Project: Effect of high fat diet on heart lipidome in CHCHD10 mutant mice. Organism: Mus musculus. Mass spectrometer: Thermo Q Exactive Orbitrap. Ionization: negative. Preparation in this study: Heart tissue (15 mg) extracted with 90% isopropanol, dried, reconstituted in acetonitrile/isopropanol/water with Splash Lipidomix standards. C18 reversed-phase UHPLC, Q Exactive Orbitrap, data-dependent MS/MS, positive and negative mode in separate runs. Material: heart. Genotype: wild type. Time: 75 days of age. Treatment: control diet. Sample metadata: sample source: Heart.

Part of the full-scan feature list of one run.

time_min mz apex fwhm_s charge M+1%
14.12 1078.5224 2.2e5 21 1 65
14.12 813.5379 1.6e5 12 - -
14.12 976.5283 1.2e5 19 1 71
14.12 762.5407 1.1e5 7 1 39
14.12 1095.5104 1.0e5 19 1 54
14.12 1140.4920 9.3e4 19 1 56
14.12 1044.5138 6.3e4 6 - -
14.12 1146.5124 6.1e4 6 - -
14.14 1027.5249 2.2e5 22 1 56
14.14 1000.5043 1.4e5 22 1 51
14.14 949.5064 1.1e5 14 - -
14.14 1089.4895 8.9e4 17 1 93
14.14 1157.4786 4.8e4 8 1 81
14.16 798.5287 4.6e5 13 1 52
14.16 1022.4890 1.4e5 19 - -
14.16 1021.5009 1.0e5 16 - -
14.16 1019.4929 9.6e4 16 - -
14.16 1088.4794 7.9e4 15 - -
14.16 877.2145 6.5e4 7 1 60
14.16 990.5414 6.3e4 14 - -
14.16 928.5365 5.8e4 12 - -
14.16 1130.4819 5.0e4 6 - -
14.18 1072.5037 2.0e5 19 1 63
14.18 1026.5079 2.0e5 16 - -
14.18 1012.5446 1.7e5 20 - -
14.18 1266.9830 1.1e5 57 - -
14.18 1015.6389 9.6e4 19 - -
14.18 786.5064 8.7e4 12 - -
14.20 934.5202 1.4e5 20 1 49
14.20 875.4923 1.2e5 10 - -
14.22 814.5383 5.4e5 10 1 38
14.22 958.5217 4.2e5 14 - -
14.22 1020.4929 1.7e5 14 - -
14.22 988.5384 1.4e5 16 - -
14.22 994.5212 1.2e5 12 1 48
14.22 1062.4995 8.6e4 16 - -
14.22 873.8753 7.6e4 9 - -
14.22 1094.4938 7.3e4 22 - -
14.22 918.5864 7.3e4 12 - -
14.22 235.9256 7.1e4 16 - -
14.22 1065.4866 6.7e4 15 - -
14.22 695.9945 6.6e4 17 - -
14.22 649.9525 5.0e4 12 - -
14.24 1004.5183 5.1e5 16 1 58
14.24 1011.5396 4.8e5 19 - -
14.24 926.5310 4.0e5 12 1 56
14.24 932.5199 3.2e5 20 - -
14.24 218.6425 1.9e5 14 - -
14.24 1080.5374 9.3e4 16 - -
14.24 309.1705 8.1e4 5 - -
14.24 294.1786 7.6e4 12 - -
14.24 218.8935 6.7e4 15 - -
14.24 749.5447 6.0e4 7 - -
14.24 218.5196 5.6e4 9 - -
14.24 1133.4738 5.5e4 17 - -
14.26 874.4892 1.7e5 13 - -
14.26 1023.4914 1.4e5 14 1 67
14.28 1002.5065 6.0e4 10 - -
14.28 218.7678 5.5e4 15 - -
14.30 854.4967 1.1e5 19 1 49
14.30 989.5399 9.3e4 19 - -
14.30 1134.4786 5.7e4 8 - -
14.30 1063.4998 5.3e4 20 - -
14.30 1016.4813 4.9e4 16 - -
14.32 933.5232 1.8e5 20 - -
14.32 632.4926 6.5e4 10 - -
14.34 795.5153 1.5e5 13 1 44
14.34 1016.6444 5.3e4 17 - -
14.34 922.4855 4.9e4 21 - -
14.36 734.4760 3.4e5 13 1 47
14.36 1061.4901 1.4e5 22 - -
14.36 857.5868 7.3e4 9 - -
14.36 790.5024 6.8e4 12 - -
14.36 948.4987 5.4e4 17 - -
14.40 993.4930 3.2e5 12 1 54
14.40 915.4779 1.5e5 9 1 49
14.40 987.4772 1.5e5 13 1 58
14.40 1010.4800 1.5e5 12 1 44
14.40 214.3824 6.3e4 8 - -
14.40 242.1759 5.3e4 9 - -
14.42 793.5021 4.7e5 13 1 49
14.42 942.4952 4.5e5 13 1 48
14.42 841.5343 1.6e5 14 1 44
14.42 893.5346 1.1e5 10 - -
14.42 957.4417 6.0e4 7 - -
14.42 977.4752 5.6e4 7 - -
14.43 1055.4607 9.5e4 10 1 63
14.43 1009.4731 7.8e4 22 - -
14.43 1078.4649 5.2e4 9 - -
14.43 764.5166 5.0e4 7 - -
14.43 998.4478 4.9e4 5 - -
14.45 745.5025 5.3e4 7 1 61
14.45 1002.4463 5.3e4 9 - -
14.47 248.9215 7.5e4 19 - -
14.47 804.5179 5.4e4 12 - -
14.47 959.4434 5.1e4 10 - -
14.47 984.4824 4.9e4 16 - -
14.49 736.4925 1.4e5 12 1 47
14.49 901.5800 6.4e4 8 - -
14.49 895.4841 6.1e4 15 - -
14.49 1015.4977 4.9e4 14 - -
14.51 763.5050 1.9e5 16 - -
14.51 1036.4967 1.8e5 14 - -
14.51 967.4954 1.7e5 14 - -
14.51 878.4964 1.4e5 12 1 33
14.51 983.4610 1.0e5 15 - -
14.51 1104.4818 8.9e4 15 - -
14.51 816.5162 7.9e4 12 - -
14.51 1024.4615 7.1e4 7 - -
14.51 1050.4421 6.4e4 6 1 86
14.51 650.9488 6.0e4 29 - -
14.51 1030.4802 4.8e4 14 - -
14.53 1020.5125 3.0e5 13 1 41
14.53 941.4890 2.1e5 20 - -
14.53 768.4972 1.8e5 12 1 70
14.53 220.8856 9.2e4 12 - -
14.53 1035.4832 8.7e4 14 - -
14.53 982.4503 7.1e4 13 - -
14.53 1026.4678 6.0e4 13 - -
14.55 821.5339 3.7e5 11 1 60
14.55 1013.4925 2.3e5 12 1 51
14.55 1081.4801 1.2e5 13 1 66
14.55 818.4513 7.4e4 15 1 62
14.55 1288.7362 6.7e4 8 1 69
14.55 473.2817 5.8e4 16 - -
14.55 997.5132 5.1e4 8 - -
14.57 1271.7471 2.3e5 13 1 86
14.57 1087.4954 1.6e5 13 1 61
14.57 1037.5024 1.1e5 14 - -
14.57 1003.4944 9.4e4 15 - -
14.57 981.5051 8.2e4 12 1 55
14.57 913.4561 7.4e4 13 - -
14.57 1149.4655 7.2e4 6 1 79
14.57 985.4592 6.4e4 12 1 86
14.57 819.5179 5.9e4 14 - -
14.57 1261.7182 5.2e4 8 1 81
14.57 1025.4625 5.1e4 9 - -
14.57 1155.4825 5.0e4 15 - -
14.57 1197.7476 4.8e4 9 1 60
14.59 1019.5088 5.1e5 14 - -
14.59 845.4699 2.4e5 14 1 45
14.59 896.4660 2.3e5 13 1 53
14.59 842.5135 1.3e5 14 1 59
14.59 916.5320 1.3e5 13 1 55
14.59 806.5343 9.9e4 20 1 57
14.59 890.4490 9.8e4 14 1 60
14.59 844.4540 8.3e4 11 - -
14.59 836.5237 7.9e4 5 - -
14.59 1028.4625 6.9e4 12 1 68
14.59 823.4888 6.9e4 12 1 37
14.59 964.4539 5.8e4 9 - -
14.59 764.5007 5.2e4 14 - -
14.59 1105.4870 4.9e4 9 - -
14.61 797.5342 1.9e5 12 1 49
14.61 791.5171 8.0e4 13 - -
14.61 1103.4685 7.1e4 13 - -
14.61 1339.7341 5.6e4 9 1 47
14.61 602.8919 4.9e4 33 1 26
14.63 924.5763 1.9e5 13 1 65
14.63 977.5401 7.9e4 11 - -
14.65 909.5509 5.5e5 16 1 56
14.65 912.4414 5.4e4 11 - -
14.67 446.3764 2.1e5 13 1 32
14.71 804.4809 7.0e4 13 1 52
14.75 891.4806 6.8e4 8 1 62
14.75 963.4762 5.8e4 14 1 64
14.77 918.4966 1.9e5 11 1 53
14.77 969.4925 1.4e5 9 1 64
14.77 748.5135 8.2e4 15 1 58
14.77 1004.1872 7.6e4 12 1 65
14.77 853.5342 6.1e4 12 1 72
14.77 312.1717 5.8e4 46 - -
14.77 1031.4633 5.0e4 7 - -
14.79 901.5067 5.8e5 12 1 47
14.79 782.4980 4.9e5 14 1 52
14.79 868.5312 2.0e5 7 1 80
14.79 904.5328 1.3e5 14 1 57
14.79 693.4711 1.1e5 12 1 41
14.79 986.4795 6.9e4 9 1 72
14.79 1037.4860 6.7e4 12 1 84
14.79 917.5680 6.2e4 9 - -
14.79 985.4678 5.2e4 8 - -
14.81 907.5342 4.8e4 15 - -
14.82 817.5353 2.7e5 13 1 46
14.82 968.5634 1.2e5 12 1 50
14.82 1071.5102 8.3e4 13 - -
14.82 831.4983 5.0e4 16 - -
14.84 1048.5053 1.2e5 14 1 62
14.86 1002.5089 1.1e5 12 - -
14.86 991.6389 7.6e4 10 1 65
14.86 870.5339 5.7e4 5 - -
14.88 935.5365 4.3e5 13 1 46
14.88 980.5186 2.7e5 13 1 52
14.88 908.5181 2.2e5 13 - -
14.88 1003.5240 2.0e5 13 1 49
14.88 790.5419 1.9e5 10 1 38
14.88 902.5285 1.4e5 9 1 72
14.88 832.5503 1.0e5 20 - -
14.88 212.6429 8.7e4 12 - -
14.88 1116.4922 7.8e4 10 1 54
14.88 1066.4821 5.8e4 10 - -
14.90 986.5346 5.2e5 13 1 69
14.90 934.5215 2.8e5 13 - -
14.90 1054.5232 1.6e5 13 1 73
14.90 976.5058 1.1e5 10 1 46
14.90 998.4887 9.7e4 14 1 94
14.90 910.5143 9.6e4 12 - -
14.90 970.5182 6.7e4 10 - -
14.90 1065.4904 6.1e4 14 2 76
14.90 695.4662 5.7e4 12 - -
14.90 898.4847 5.5e4 13 - -
14.90 740.5239 5.2e4 20 - -
14.90 1122.5096 4.9e4 13 - -
14.92 944.5098 1.9e5 9 1 46
14.92 850.6286 8.0e4 9 - -
14.92 1012.4953 6.7e4 8 - -
14.92 917.4877 6.4e4 16 - -
14.94 995.5085 1.8e5 12 1 56
14.94 964.5399 8.4e4 10 1 50
14.94 1063.4929 5.4e4 12 - -
14.96 989.4909 6.7e4 8 - -
14.98 719.4870 3.5e5 17 1 44
14.98 992.4852 5.1e4 12 - -
15.00 1592.0675 2.4e5 12 1 111
15.02 895.5336 9.8e4 12 1 79
15.04 862.5617 3.9e5 10 1 50
15.04 944.5626 2.4e5 14 1 57
15.04 808.5499 1.7e5 10 1 44
15.04 892.5308 1.5e5 24 1 40
15.04 893.5691 1.4e5 12 1 55
15.04 710.4770 7.5e4 12 1 50
15.06 916.4655 4.1e5 14 1 54
15.06 849.5040 2.9e5 14 - -
15.06 870.4696 2.6e5 16 - -
15.06 984.4534 1.9e5 15 1 65
15.06 973.4412 1.7e5 10 1 54
15.06 991.4764 1.4e5 16 - -
15.06 1542.0514 1.3e5 9 1 80
15.06 846.4649 1.3e5 17 - -
15.06 932.4396 1.2e5 9 1 66
15.06 936.4365 8.5e4 13 - -
15.06 931.4354 8.4e4 13 - -
15.06 1045.4220 7.3e4 15 - -
15.06 1002.4284 6.3e4 16 - -
15.06 930.5458 5.4e4 15 - -
15.06 973.5925 5.1e4 12 1 81
15.08 844.4663 3.3e5 15 - -
15.08 884.4840 2.7e5 14 1 51
15.08 1596.0017 2.0e5 12 1 96
15.08 938.4571 1.5e5 13 - -
15.08 906.4671 1.4e5 14 1 50
15.08 516.4184 1.4e5 12 1 49
15.08 747.5072 8.6e4 7 - -
15.08 1012.5507 5.8e4 10 - -
15.08 1041.4293 5.5e4 14 - -
15.08 1053.4442 5.3e4 9 - -
15.10 526.4474 4.1e5 12 1 50
15.10 764.5235 1.5e5 14 1 46
15.10 940.4757 1.2e5 14 1 42
15.10 900.4888 9.3e4 15 - -
15.10 887.4603 8.0e4 12 - -
15.10 594.4339 7.3e4 8 - -
15.10 866.5468 6.3e4 15 - -
15.10 837.4900 6.3e4 14 - -
15.10 1000.4278 5.7e4 14 - -
15.12 543.4377 3.6e5 13 1 50
15.12 934.4374 1.2e5 17 1 63
15.12 1566.0543 7.3e4 13 1 119
15.12 1001.4385 6.6e4 12 - -
15.12 1166.9909 6.0e4 26 - -
15.12 847.4683 5.8e4 15 - -
15.12 1544.0589 4.8e4 12 - -
15.14 990.4684 2.2e5 15 - -
15.14 1058.4586 6.4e4 8 - -
15.14 968.4758 5.5e4 6 1 68
15.15 832.5137 2.9e5 12 - -
15.15 939.4722 2.1e5 16 - -
15.15 845.4700 1.7e5 16 - -
15.15 868.5302 1.6e5 31 - -
15.15 765.5763 1.1e5 11 1 48
15.15 912.4535 1.1e5 16 1 55
15.15 813.4894 9.5e4 14 - -
15.15 1007.4583 8.0e4 16 1 62
15.15 956.4608 6.6e4 9 1 57
15.15 1006.4427 6.6e4 14 - -
15.15 849.5477 5.4e4 14 - -
15.15 929.4425 4.9e4 9 - -
15.17 758.4977 2.1e5 13 1 52
15.17 1052.4402 8.8e4 14 - -
15.17 686.4769 6.0e4 12 1 53
15.17 473.2818 5.8e4 15 - -
15.17 750.5396 5.6e4 8 1 37
15.19 795.5179 3.7e5 12 1 48
15.19 834.5655 1.1e5 21 1 54
15.19 812.4852 8.5e4 18 - -
15.19 871.5325 6.4e4 12 1 44
15.19 1524.0059 6.4e4 7 1 99
15.23 804.4801 3.4e5 12 1 43
15.23 821.4707 1.1e5 9 1 59
15.23 799.4884 5.4e4 8 - -
15.23 794.4513 5.2e4 8 - -
15.23 960.5263 4.9e4 26 - -
15.23 866.4509 4.7e4 8 1 48
15.27 1568.0661 1.0e5 13 1 101
15.27 744.4972 5.5e4 15 - -
15.29 901.5793 1.5e5 19 - -
15.29 823.5493 1.1e5 13 - -
15.29 1518.0532 6.7e4 8 1 74
15.29 299.2585 5.0e4 6 - -
15.31 784.5134 2.7e5 16 - -
15.31 910.5188 1.9e5 12 - -
15.31 978.5089 9.2e4 14 - -
15.31 941.5381 4.9e4 12 - -
15.33 911.5362 3.3e5 15 - -
15.33 858.5648 3.1e5 12 1 46
15.33 956.5174 2.1e5 14 1 62
15.33 878.5303 1.6e5 14 1 55
15.33 979.5245 1.5e5 15 - -
15.33 974.4905 8.6e4 13 1 60
15.33 946.5184 7.8e4 14 - -
15.33 1092.4922 7.2e4 14 - -
15.33 971.4954 6.8e4 13 1 88
15.33 776.5234 5.3e4 10 1 56
15.33 206.8925 5.0e4 10 - -
15.35 816.5320 5.2e5 13 1 59
15.35 962.5350 4.4e5 15 1 56
15.35 886.5163 1.7e5 13 1 43
15.35 1030.5231 1.2e5 16 1 91
15.35 1024.5048 1.0e5 16 1 62
15.35 969.4905 9.0e4 8 - -
15.35 1013.4939 7.7e4 16 - -
15.35 952.5073 7.5e4 19 - -
15.35 1047.5091 5.5e4 16 - -
15.35 782.5342 5.4e4 12 - -
15.35 1041.4908 5.1e4 12 1 99
15.37 981.5263 1.1e5 16 1 48
15.37 207.1430 5.9e4 12 - -
15.37 1094.4955 4.8e4 9 - -
15.39 766.5368 1.6e5 13 1 72
15.39 785.5168 1.3e5 15 - -
15.39 1049.5113 6.1e4 13 - -
15.41 913.5399 3.6e5 14 1 51
15.41 964.5381 3.4e5 15 1 41
15.41 828.4805 2.1e5 13 1 47
15.41 912.5373 2.0e5 15 - -
15.41 820.5117 1.4e5 16 1 75
15.41 980.5216 1.1e5 13 - -
15.41 948.5206 7.7e4 13 1 49
15.41 954.5054 7.2e4 17 - -
15.41 973.4988 6.0e4 12 - -
15.41 774.5058 5.7e4 9 - -
15.43 927.5210 2.1e5 15 1 78
15.43 790.5396 1.7e5 12 1 60
15.43 959.5256 9.2e4 14 - -
15.43 837.5264 8.5e4 13 - -
15.43 723.4966 6.0e4 6 1 54
15.43 1014.4965 5.0e4 9 1 43
15.45 880.5334 6.1e4 14 - -
15.47 812.5466 4.7e5 10 1 48
15.47 1575.0703 1.1e5 10 1 101
15.47 297.2429 4.9e4 6 - -
15.49 926.5915 2.1e5 12 1 58
15.49 1527.0624 1.6e5 11 1 109
15.49 836.5219 1.6e5 13 - -
15.49 686.4765 1.0e5 13 1 45
15.49 843.4775 9.2e4 12 - -
15.49 897.4541 7.1e4 11 - -
15.49 886.4317 6.7e4 12 - -
15.49 944.5106 6.2e4 20 1 51
15.49 265.1474 5.7e4 28 - -
15.50 898.4655 1.4e5 12 1 45
15.52 830.4807 5.8e5 12 1 47
15.52 881.4773 3.6e5 12 1 46
15.52 909.5504 2.2e5 15 1 68
15.52 1492.0110 1.5e5 9 1 87
15.52 803.4613 1.5e5 13 1 56
15.52 949.4637 1.1e5 12 1 46
15.52 1513.9917 8.2e4 8 1 92
15.52 845.4257 7.8e4 13 1 44
15.52 780.5501 7.5e4 11 - -
15.52 473.2820 6.2e4 33 - -
15.52 888.4366 6.0e4 8 - -
15.52 937.5274 5.1e4 8 - -
15.52 840.4251 4.8e4 5 - -
15.54 875.4596 1.7e5 12 1 61
15.54 943.4469 1.0e5 12 1 49
15.54 1069.6714 7.3e4 8 1 23
15.54 871.4474 7.2e4 11 1 46
15.54 745.4479 6.9e4 12 - -
15.54 844.4776 6.0e4 11 - -
15.54 865.4602 6.0e4 12 - -
15.56 829.4626 1.2e5 11 - -
15.56 844.4208 8.6e4 11 - -
15.56 808.5500 6.9e4 12 1 61
15.56 847.5473 5.8e4 26 - -
15.58 953.5382 2.3e5 14 1 46
15.58 786.4718 1.1e5 9 - -
15.58 831.5472 8.5e4 8 - -
15.58 1263.7183 7.9e4 12 - -
15.58 792.5173 7.4e4 13 - -
